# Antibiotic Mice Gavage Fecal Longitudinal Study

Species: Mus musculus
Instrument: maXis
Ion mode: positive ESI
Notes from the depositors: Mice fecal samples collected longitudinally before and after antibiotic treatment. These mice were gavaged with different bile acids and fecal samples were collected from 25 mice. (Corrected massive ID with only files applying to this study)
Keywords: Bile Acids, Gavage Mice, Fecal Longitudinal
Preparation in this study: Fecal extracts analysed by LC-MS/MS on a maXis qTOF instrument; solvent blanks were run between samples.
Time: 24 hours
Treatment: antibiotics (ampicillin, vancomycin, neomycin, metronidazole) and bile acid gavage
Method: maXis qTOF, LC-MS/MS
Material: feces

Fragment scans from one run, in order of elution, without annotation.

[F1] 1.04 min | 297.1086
<pre>
(91.0555,13)
(106.0634,5)
(109.0569,5)
(119.0488,20)
(134.0508,6)
(135.0291,9)
(136.0754,42)
(137.0818,6)
(144.0462,6)
(147.0482,7)
(149.0461,18)
(153.0387,9)
(163.0635,8)
(165.0459,6)
(166.0732,100)
(167.0560,27)
(167.0809,11)
(184.0516,5)
</pre>

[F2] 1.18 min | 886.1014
<pre>
(127.0574,6)
(146.0758,6)
(149.0334,7)
(164.0644,6)
(167.0826,7)
(224.0780,5)
(229.1218,6)
(265.0793,100)
(266.0265,6)
(266.0822,19)
(267.0864,5)
(349.1095,6)
(378.1629,6)
(511.2171,5)
(639.2294,7)
(643.9430,5)
(644.0173,13)
(746.2191,5)
</pre>

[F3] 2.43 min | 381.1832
<pre>
(97.0428,4)
(99.0074,4)
(123.0526,4)
(135.0686,7)
(136.0621,62)
(146.0602,4)
(148.0580,13)
(149.0653,4)
(162.0751,55)
(188.0547,48)
(192.0526,44)
(206.0679,24)
(209.0887,4)
(214.9917,4)
(216.1148,4)
(220.1274,4)
(234.0620,32)
(252.0712,100)
</pre>

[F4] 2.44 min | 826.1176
<pre>
(138.0509,6)
(146.0610,3)
(168.0611,2)
(188.0706,44)
(189.0742,10)
(204.0841,13)
(205.0947,17)
(206.0972,5)
(214.0858,2)
(292.0995,2)
(366.1387,5)
(622.0256,100)
(623.0319,11)
(624.0303,2)
(651.1655,2)
</pre>

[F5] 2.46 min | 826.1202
<pre>
(146.0609,4)
(168.0605,4)
(188.0706,76)
(189.0734,17)
(204.0854,9)
(205.0980,17)
(274.0864,3)
(281.1062,3)
(298.1251,2)
(303.2081,2)
(366.1575,3)
(375.1667,3)
(419.1175,2)
(607.9859,2)
(621.9272,4)
(621.9606,6)
(622.0309,100)
(623.0364,13)
</pre>

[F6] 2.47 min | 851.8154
<pre>
(96.0429,8)
(138.0427,7)
(167.0340,15)
(168.0636,22)
(179.0339,13)
(186.0724,18)
(197.0387,12)
(204.0869,84)
(205.0904,15)
(215.0583,12)
(229.1536,25)
(274.0908,100)
(275.0931,10)
(292.1018,47)
(293.1047,11)
(366.0847,8)
(366.1406,37)
(367.1359,7)
</pre>

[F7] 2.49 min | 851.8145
<pre>
(138.0533,11)
(163.0585,6)
(167.0338,12)
(168.0642,11)
(179.0313,9)
(186.0701,7)
(204.0871,43)
(205.0893,6)
(229.1504,22)
(256.0830,11)
(274.0895,100)
(275.0936,18)
(292.1002,42)
(293.1083,6)
(366.1379,66)
(367.1404,18)
(528.1903,7)
(657.2424,9)
</pre>

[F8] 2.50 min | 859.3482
<pre>
(138.0540,9)
(145.0526,6)
(163.0595,46)
(168.0640,10)
(173.0904,16)
(186.0734,8)
(204.0863,100)
(205.0884,13)
(274.0902,10)
(274.1426,6)
(325.1106,7)
(366.1410,35)
(454.2234,9)
(501.2650,8)
(528.1858,9)
(532.2686,9)
(704.3478,50)
(705.3468,14)
</pre>

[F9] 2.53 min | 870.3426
<pre>
(145.0510,13)
(163.0591,100)
(168.0659,13)
(173.0920,53)
(174.0963,11)
(204.0867,100)
(274.1396,13)
(325.1116,17)
(347.0956,28)
(366.1422,78)
(367.1439,17)
(454.7185,15)
(509.1432,12)
(528.1941,17)
(627.2495,11)
(704.3445,29)
(705.3312,14)
(726.3280,25)
</pre>

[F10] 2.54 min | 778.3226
<pre>
(126.0496,9)
(138.0532,11)
(163.0605,41)
(168.0654,10)
(173.0922,26)
(186.0761,9)
(204.0881,100)
(205.0920,6)
(274.1428,13)
(275.1405,7)
(325.1079,6)
(329.1785,8)
(366.1379,20)
(431.2086,13)
(528.1832,7)
(532.2667,8)
(704.3454,30)
(705.3575,11)
</pre>

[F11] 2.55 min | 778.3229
<pre>
(126.0553,5)
(138.0554,17)
(145.0483,11)
(163.0600,39)
(168.0651,13)
(173.0923,29)
(186.0765,15)
(204.0868,100)
(205.0882,9)
(274.1385,13)
(329.1803,4)
(366.1393,23)
(431.2117,9)
(501.2676,6)
(528.1885,7)
(532.2584,13)
(704.3465,33)
(705.3478,11)
</pre>

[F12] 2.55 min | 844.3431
<pre>
(127.0371,10)
(163.0602,43)
(168.0683,21)
(173.0910,20)
(174.0852,8)
(204.0852,100)
(205.0873,16)
(295.1022,27)
(325.1199,17)
(329.1829,9)
(366.1398,29)
(367.1468,9)
(454.2170,11)
(528.1892,15)
(532.2552,12)
(535.2383,9)
(704.3426,75)
(705.3472,26)
</pre>

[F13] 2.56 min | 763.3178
<pre>
(126.0566,6)
(138.0549,10)
(145.0486,6)
(163.0605,40)
(168.0681,15)
(173.0920,33)
(186.0793,16)
(204.0873,100)
(205.0885,11)
(274.1372,13)
(295.1071,6)
(366.1419,24)
(431.2133,9)
(501.2657,7)
(528.2040,6)
(532.2645,13)
(704.3492,34)
(705.3505,16)
</pre>

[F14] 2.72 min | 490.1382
<pre>
(105.0676,6)
(115.0524,6)
(133.0640,29)
(146.0567,3)
(147.0805,4)
(156.0677,4)
(161.0593,100)
(162.0602,7)
(166.0500,5)
(186.1183,5)
(189.1534,4)
(193.0854,50)
(197.1132,3)
(213.1306,7)
(216.1345,7)
(230.1368,5)
(282.1102,4)
(322.1341,4)
</pre>

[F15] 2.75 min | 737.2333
<pre>
(151.0847,8)
(162.0563,12)
(175.0850,10)
(190.0483,18)
(191.0889,6)
(192.0692,6)
(204.0831,8)
(208.0598,66)
(209.0900,14)
(279.1094,11)
(307.1129,28)
(309.1108,6)
(324.1366,100)
(325.1383,11)
(368.1267,25)
(369.1376,8)
(370.1163,17)
(371.1854,6)
</pre>

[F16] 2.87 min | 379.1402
<pre>
(119.0450,11)
(120.0791,14)
(125.0712,11)
(136.0787,44)
(137.0832,14)
(175.1200,12)
(204.0845,15)
(216.0902,100)
(217.0915,19)
(217.1267,12)
(218.1046,10)
(229.0948,10)
(230.1086,20)
(240.0881,22)
(246.0977,18)
(263.1334,15)
(286.0969,25)
(348.1167,10)
</pre>

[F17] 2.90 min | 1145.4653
<pre>
(168.0614,5)
(179.0302,5)
(190.0479,6)
(204.0898,12)
(233.1559,13)
(292.1048,6)
(366.1395,8)
(367.1414,5)
(416.1406,5)
(461.2429,12)
(479.2446,8)
(497.2596,100)
(498.2642,23)
(499.2686,7)
(659.3196,16)
(821.3669,16)
(822.3615,8)
(1145.4728,7)
</pre>

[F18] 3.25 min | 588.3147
<pre>
(110.0717,10)
(166.0607,30)
(174.0569,10)
(189.1250,7)
(195.1156,20)
(213.1250,100)
(249.1432,10)
(251.1483,10)
(261.1301,8)
(268.0817,9)
(277.1244,10)
(279.1448,32)
(310.1756,57)
(311.1827,15)
(325.1450,6)
(363.1716,7)
(376.1968,8)
(430.1187,7)
</pre>

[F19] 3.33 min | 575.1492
<pre>
(136.0702,9)
(139.1078,6)
(147.0465,7)
(162.0539,41)
(163.0382,9)
(170.0783,8)
(177.0554,14)
(178.0582,9)
(188.0347,100)
(189.0399,10)
(190.0470,13)
(202.0816,7)
(208.0667,6)
(239.0634,7)
(242.1498,7)
(245.0737,25)
(266.1192,7)
(573.2324,8)
</pre>

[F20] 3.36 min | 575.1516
<pre>
(101.0668,13)
(131.0540,9)
(139.1101,21)
(160.0412,12)
(162.0525,40)
(164.0352,26)
(177.0557,10)
(187.0928,9)
(188.0310,100)
(201.1183,12)
(206.0497,10)
(213.1226,28)
(231.1594,32)
(232.1616,16)
(278.1548,9)
(286.0891,11)
(320.1116,9)
(572.0417,10)
</pre>

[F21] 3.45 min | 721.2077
<pre>
(109.0291,13)
(127.0374,15)
(162.0548,49)
(168.0625,9)
(172.0368,10)
(190.0496,94)
(191.0526,13)
(192.0562,9)
(197.1260,10)
(208.0596,100)
(209.0654,16)
(265.1510,9)
(316.0845,12)
(334.0926,43)
(352.1003,17)
(487.1113,9)
(493.2823,20)
(494.2851,9)
</pre>

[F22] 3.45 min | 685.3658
<pre>
(116.0699,22)
(138.0645,8)
(151.0365,9)
(159.0728,10)
(166.0628,21)
(181.0455,11)
(195.1117,20)
(199.1428,8)
(207.0621,19)
(213.1246,60)
(214.1228,11)
(279.1522,24)
(310.1703,38)
(376.1987,23)
(407.2292,100)
(408.2347,16)
(622.0190,8)
(685.3755,14)
</pre>

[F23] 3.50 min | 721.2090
<pre>
(109.0268,10)
(127.0388,6)
(146.0539,6)
(162.0560,61)
(163.0589,8)
(172.0358,9)
(190.0495,100)
(191.0535,14)
(208.0605,40)
(262.0741,8)
(268.0908,8)
(270.0753,10)
(280.0902,8)
(316.0850,17)
(334.0947,26)
(352.1056,8)
(478.1377,10)
(493.2819,15)
</pre>

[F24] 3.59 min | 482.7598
<pre>
(153.0891,5)
(156.0757,4)
(175.1167,9)
(177.0542,28)
(181.0868,10)
(187.1434,100)
(188.1493,5)
(207.1144,5)
(209.0816,28)
(210.0903,8)
(215.1384,34)
(216.1371,5)
(220.1000,4)
(223.1104,4)
(308.1955,12)
(322.2104,4)
(373.1834,5)
(425.2135,12)
</pre>

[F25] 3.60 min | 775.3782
<pre>
(148.1200,10)
(160.0413,61)
(161.0421,12)
(186.1231,100)
(191.0823,12)
(213.1277,15)
(214.1180,98)
(215.1317,16)
(243.1351,10)
(327.2018,52)
(328.2032,11)
(350.1140,46)
(351.1167,22)
(420.2188,13)
(456.2467,31)
(457.2508,15)
(753.3654,10)
(775.3859,17)
</pre>

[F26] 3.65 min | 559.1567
<pre>
(116.0709,3)
(144.0467,2)
(146.0589,6)
(162.0557,100)
(163.0579,12)
(174.0522,2)
(177.0549,6)
(190.0490,32)
(191.0531,3)
(192.0598,2)
(208.0620,14)
(209.0635,3)
(251.1350,3)
(262.0659,3)
(269.1472,4)
(297.1461,3)
(316.0769,2)
</pre>

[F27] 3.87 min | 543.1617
<pre>
(120.0806,3)
(136.0695,2)
(146.0603,100)
(147.0642,9)
(162.0540,16)
(174.0521,20)
(175.0571,4)
(177.0540,4)
(186.0954,2)
(190.0459,3)
(192.0647,9)
(208.0620,3)
(211.1438,4)
(232.0622,2)
(246.0760,3)
(254.0751,5)
(263.1400,2)
(421.2099,3)
</pre>

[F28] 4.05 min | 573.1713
<pre>
(134.0607,3)
(147.0424,3)
(162.0549,100)
(163.0595,6)
(175.0373,10)
(177.0582,7)
(179.1155,3)
(190.0494,20)
(191.0529,4)
(207.0658,18)
(208.0616,10)
(209.0618,2)
(217.1586,3)
(222.0754,5)
(262.0722,3)
(283.1652,3)
(310.1006,2)
(312.1620,3)
</pre>

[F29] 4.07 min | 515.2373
<pre>
(105.0693,4)
(117.0297,3)
(120.0800,5)
(145.0281,21)
(146.0281,4)
(146.0584,3)
(162.0535,31)
(173.1316,4)
(177.0545,100)
(178.0576,10)
(190.0474,4)
(205.0835,9)
(208.0656,7)
(248.1270,7)
(271.0607,10)
(275.1704,4)
(321.1739,5)
(339.1905,4)
</pre>

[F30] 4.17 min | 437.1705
<pre>
(147.0441,17)
(173.1352,4)
(177.0543,6)
(204.0975,7)
(291.0619,6)
(318.0550,8)
(334.0675,5)
(335.0710,5)
(346.0689,4)
(348.0878,13)
(349.0714,20)
(350.0764,7)
(366.1000,10)
(367.0789,4)
(378.0985,100)
(379.0999,20)
(380.1079,6)
(420.1467,22)
</pre>

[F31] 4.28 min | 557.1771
<pre>
(97.0274,2)
(109.0251,4)
(126.0218,3)
(136.0411,5)
(146.0597,100)
(147.0650,8)
(162.0556,27)
(174.0552,19)
(177.0563,3)
(183.0685,3)
(190.0499,12)
(191.1236,3)
(192.0656,10)
(204.0613,2)
(222.0736,10)
(263.1402,3)
(284.0995,3)
(554.2468,6)
</pre>

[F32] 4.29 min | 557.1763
<pre>
(126.0245,3)
(136.0379,5)
(146.0602,100)
(147.0641,12)
(162.0550,35)
(163.0582,6)
(174.0565,19)
(175.0564,4)
(177.0525,4)
(190.0482,12)
(192.0656,11)
(195.0753,3)
(221.1273,4)
(222.0753,17)
(229.1623,4)
(263.1400,4)
(265.1546,4)
(300.0860,4)
</pre>

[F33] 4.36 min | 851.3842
<pre>
(147.0420,10)
(177.0545,100)
(178.0591,10)
(218.1186,2)
(235.1434,24)
(236.1458,3)
(247.1397,3)
(261.1234,8)
(265.0959,2)
(265.1543,74)
(266.1548,14)
(291.1339,8)
(411.1887,37)
(412.1945,10)
(413.2025,3)
(441.2027,45)
(442.2014,10)
(443.2127,2)
</pre>

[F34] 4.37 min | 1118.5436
<pre>
(134.1122,2)
(177.0202,2)
(177.0552,14)
(207.0677,4)
(229.1523,2)
(248.1308,2)
(265.1562,16)
(266.1495,4)
(291.1226,3)
(300.0935,2)
(352.1140,3)
(410.1750,2)
(441.1998,100)
(442.2054,28)
(443.2016,4)
(498.3175,2)
(520.1484,2)
(989.8240,2)
</pre>

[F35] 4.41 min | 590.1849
<pre>
(113.0916,9)
(147.0461,24)
(159.1179,8)
(162.0534,14)
(175.0418,63)
(188.1246,8)
(195.0735,9)
(199.1806,10)
(207.0641,100)
(208.0666,14)
(211.1489,8)
(213.1251,11)
(218.1205,10)
(284.1087,8)
(299.1651,11)
(333.1697,9)
(369.1117,9)
(559.0049,10)
</pre>

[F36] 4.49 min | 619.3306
<pre>
(120.0806,7)
(177.0498,8)
(250.1067,41)
(251.1143,8)
(331.9555,8)
(351.9586,7)
(363.1965,26)
(364.1953,7)
(393.9675,17)
(413.9726,16)
(415.9732,17)
(455.9863,17)
(457.9902,11)
(475.9894,16)
(477.9909,35)
(540.0056,100)
(541.0060,7)
(558.0209,35)
</pre>

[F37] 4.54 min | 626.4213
<pre>
(177.0504,14)
(181.0495,21)
(181.0868,15)
(191.0666,8)
(195.1292,8)
(199.1736,9)
(209.0824,10)
(213.1243,8)
(216.1371,13)
(227.1804,18)
(298.2032,14)
(329.2137,11)
(478.9848,8)
(541.0172,10)
(608.4106,9)
(623.0339,100)
(624.0350,43)
(626.4197,23)
</pre>

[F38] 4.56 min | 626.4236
<pre>
(163.1110,5)
(177.0583,7)
(181.0807,5)
(198.1241,4)
(211.1104,4)
(216.1313,5)
(227.1739,5)
(269.0935,5)
(298.2031,4)
(333.1417,6)
(455.9797,4)
(484.2431,5)
(541.0108,16)
(541.9945,4)
(622.0350,5)
(623.0313,100)
(624.0321,30)
(626.4153,5)
</pre>

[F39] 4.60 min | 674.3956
<pre>
(147.1091,10)
(165.0900,11)
(173.0875,8)
(177.0506,15)
(183.1515,8)
(187.1444,100)
(188.1439,14)
(215.1368,49)
(216.1387,13)
(246.1807,13)
(286.1750,30)
(287.1817,11)
(334.0853,8)
(359.2692,10)
(443.3602,10)
(462.2722,10)
(574.2272,8)
(674.3861,8)
</pre>

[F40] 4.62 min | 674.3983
<pre>
(147.1128,8)
(157.1337,9)
(177.0503,16)
(185.1301,11)
(187.1445,100)
(188.1503,12)
(207.0682,17)
(215.1389,87)
(216.1412,15)
(246.1814,15)
(261.1692,9)
(263.1368,13)
(286.1767,34)
(287.1810,10)
(300.1589,10)
(360.2658,9)
(399.2542,16)
(506.3358,9)
</pre>

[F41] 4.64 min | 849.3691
<pre>
(147.0451,40)
(177.0546,97)
(178.0570,10)
(323.0909,45)
(326.2333,8)
(341.1111,7)
(411.1927,25)
(422.1540,7)
(437.1716,9)
(439.1862,100)
(440.1883,24)
(557.2299,12)
(585.2197,46)
(586.2285,19)
(587.2339,16)
(615.2339,34)
(616.2369,19)
(849.3602,8)
</pre>

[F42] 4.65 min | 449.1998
<pre>
(110.0699,9)
(145.0286,18)
(151.1079,4)
(156.0779,12)
(175.0389,7)
(177.0541,100)
(178.0575,11)
(226.1147,5)
(279.2321,6)
(291.1363,8)
(325.1012,10)
(349.2093,5)
(351.1951,4)
(404.2832,7)
(439.1828,7)
(446.2562,12)
(446.3007,5)
(447.2640,5)
</pre>

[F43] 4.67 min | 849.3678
<pre>
(145.0267,7)
(147.0443,34)
(177.0551,100)
(177.1283,8)
(218.1169,7)
(308.2228,10)
(323.0945,26)
(326.2277,8)
(327.2319,9)
(411.1940,13)
(413.2716,8)
(439.1835,80)
(440.1952,19)
(585.2223,21)
(586.2178,11)
(615.2272,16)
(703.3378,7)
(849.3661,8)
</pre>

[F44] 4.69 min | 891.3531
<pre>
(177.0542,100)
(178.0511,12)
(181.0496,39)
(207.0611,23)
(235.0947,21)
(291.1342,95)
(292.1371,29)
(382.1395,17)
(387.1503,12)
(413.1335,12)
(415.1418,26)
(439.1870,26)
(440.1826,13)
(565.2089,13)
(579.1823,18)
(591.1807,14)
(609.2004,17)
(697.2851,15)
</pre>

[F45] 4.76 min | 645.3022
<pre>
(145.0266,15)
(147.0429,26)
(177.0555,100)
(178.0554,16)
(181.0480,30)
(191.0707,17)
(204.1007,19)
(207.0670,13)
(234.1100,71)
(235.1096,13)
(305.1832,19)
(322.2154,31)
(450.2334,15)
(468.2499,51)
(469.2520,21)
(480.2476,37)
(498.2574,69)
(499.2660,24)
</pre>

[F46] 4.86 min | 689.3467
<pre>
(104.1069,15)
(146.0601,39)
(148.0591,10)
(165.0818,13)
(174.0522,30)
(175.0613,13)
(184.0725,30)
(192.0651,100)
(203.1061,9)
(207.0639,19)
(263.1413,19)
(305.2054,10)
(337.2467,10)
(355.2548,13)
(355.2797,14)
(480.2715,17)
(498.2668,10)
(513.3220,14)
</pre>

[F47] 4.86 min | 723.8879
<pre>
(120.0808,7)
(156.0757,9)
(177.0495,6)
(191.0728,7)
(200.1352,7)
(207.0659,12)
(217.1185,100)
(228.1401,8)
(233.1934,7)
(293.2112,6)
(303.0956,6)
(341.2149,7)
(395.3174,6)
(399.2569,7)
(462.2508,10)
(517.2142,7)
(721.3533,7)
(722.3603,10)
</pre>

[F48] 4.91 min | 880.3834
<pre>
(115.0847,11)
(145.0285,15)
(177.0550,100)
(178.0594,30)
(207.0656,24)
(265.1538,39)
(291.1331,65)
(292.1393,26)
(293.1522,10)
(325.1034,12)
(351.0862,42)
(439.1847,30)
(440.1844,15)
(594.2179,17)
(615.2261,19)
(616.2424,15)
(703.3339,16)
(704.3411,18)
</pre>

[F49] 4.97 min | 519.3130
<pre>
(107.0890,5)
(133.0998,5)
(148.0077,10)
(173.1190,5)
(175.1112,7)
(187.1446,11)
(206.0972,5)
(209.1174,6)
(219.1400,5)
(221.1282,5)
(310.1720,7)
(346.1828,5)
(382.1988,10)
(447.2902,100)
(448.3006,15)
(464.2938,5)
(504.3236,6)
(519.3122,55)
</pre>

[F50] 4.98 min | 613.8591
<pre>
(116.0672,8)
(132.1057,7)
(165.0939,11)
(175.1143,10)
(177.0537,100)
(217.0838,10)
(232.1384,8)
(245.0753,14)
(316.1163,9)
(327.2138,7)
(345.2222,10)
(351.1344,12)
(369.1770,11)
(388.1839,8)
(429.1992,22)
(439.1903,31)
(440.1910,8)
(594.3519,11)
</pre>

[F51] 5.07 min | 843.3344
<pre>
(145.0268,6)
(177.0544,100)
(178.0580,13)
(192.0792,10)
(209.0816,6)
(213.0538,19)
(263.1336,4)
(291.0638,5)
(301.1069,4)
(335.0889,18)
(353.1013,15)
(367.1174,25)
(368.1132,9)
(385.1321,4)
(390.1230,4)
(440.1995,5)
(441.1978,4)
(455.2166,4)
</pre>

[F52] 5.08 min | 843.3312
<pre>
(145.0301,11)
(173.0560,6)
(177.0543,100)
(178.0599,16)
(191.0729,7)
(207.0647,9)
(213.0561,17)
(214.0561,8)
(247.1209,6)
(263.1367,9)
(265.1566,9)
(274.1398,6)
(335.0966,10)
(353.1014,10)
(367.1204,26)
(368.1184,19)
(385.1231,5)
(426.1952,6)
</pre>

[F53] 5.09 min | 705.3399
<pre>
(120.0793,18)
(148.0063,28)
(162.0554,12)
(173.1316,14)
(190.0493,12)
(208.0616,39)
(215.1432,10)
(227.1443,15)
(228.0501,23)
(263.1393,12)
(331.0838,14)
(337.2497,28)
(380.1790,9)
(413.2685,12)
(462.2706,100)
(463.2699,32)
(530.2588,39)
(531.2651,12)
</pre>

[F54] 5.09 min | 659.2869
<pre>
(136.0769,4)
(145.0278,11)
(165.0905,13)
(174.0576,5)
(177.0557,100)
(178.0582,9)
(207.0681,9)
(208.0536,6)
(265.1549,8)
(341.1280,4)
(422.1566,5)
(427.3545,5)
(428.3673,5)
(439.1898,6)
(483.2912,6)
(484.3256,5)
(485.3146,6)
(659.2904,7)
</pre>

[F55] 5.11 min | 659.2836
<pre>
(145.0327,7)
(165.0909,32)
(177.0214,6)
(177.0545,100)
(178.0578,5)
(179.0600,6)
(207.0639,10)
(265.1504,4)
(291.1299,4)
(325.1096,7)
(341.1248,7)
(417.1500,8)
(427.3430,4)
(428.3393,5)
(439.1781,11)
(440.1841,6)
(483.3069,9)
(546.3159,4)
</pre>

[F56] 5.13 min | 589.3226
<pre>
(120.0793,13)
(126.0245,12)
(141.0176,10)
(147.0452,9)
(151.0836,9)
(177.0556,13)
(209.1155,12)
(218.1591,9)
(220.0953,100)
(221.1006,22)
(222.0568,14)
(229.1540,15)
(255.1619,9)
(267.1684,20)
(295.1671,9)
(333.1807,20)
(361.1818,9)
(416.3405,15)
</pre>

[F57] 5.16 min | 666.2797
<pre>
(126.0204,4)
(147.0460,5)
(177.0205,4)
(177.0553,100)
(178.0560,18)
(192.0413,4)
(248.1301,5)
(263.1297,4)
(265.1559,11)
(269.1952,5)
(291.1345,53)
(439.1682,5)
(439.1944,5)
(439.2876,7)
(489.3178,5)
(622.0302,9)
(630.2503,4)
(663.3666,4)
</pre>

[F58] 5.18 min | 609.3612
<pre>
(116.0752,6)
(133.1020,7)
(134.0378,6)
(145.0283,32)
(147.0435,11)
(177.0546,100)
(177.1244,8)
(184.0719,9)
(192.1009,6)
(205.1280,6)
(282.1578,6)
(397.3097,20)
(415.3222,26)
(416.3221,6)
(420.1404,8)
(433.3348,17)
(434.3294,11)
(437.1660,17)
</pre>

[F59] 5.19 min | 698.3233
<pre>
(83.0622,10)
(126.0225,12)
(156.0482,8)
(165.0901,100)
(166.0913,14)
(167.0697,16)
(177.0595,9)
(181.0501,13)
(190.1241,9)
(201.0612,8)
(205.1185,9)
(208.0617,11)
(229.1566,10)
(234.0784,8)
(245.1873,9)
(291.1307,14)
(302.1405,11)
(358.2072,25)
</pre>

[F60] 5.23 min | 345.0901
<pre>
(79.0571,6)
(95.0852,6)
(116.9875,5)
(130.0744,5)
(154.0666,5)
(158.1085,6)
(165.0900,11)
(173.0452,6)
(182.0599,21)
(183.0681,7)
(188.0246,7)
(194.0589,6)
(227.0771,8)
(227.9902,6)
(228.0475,100)
(229.0489,11)
(265.0224,6)
(275.2003,5)
</pre>
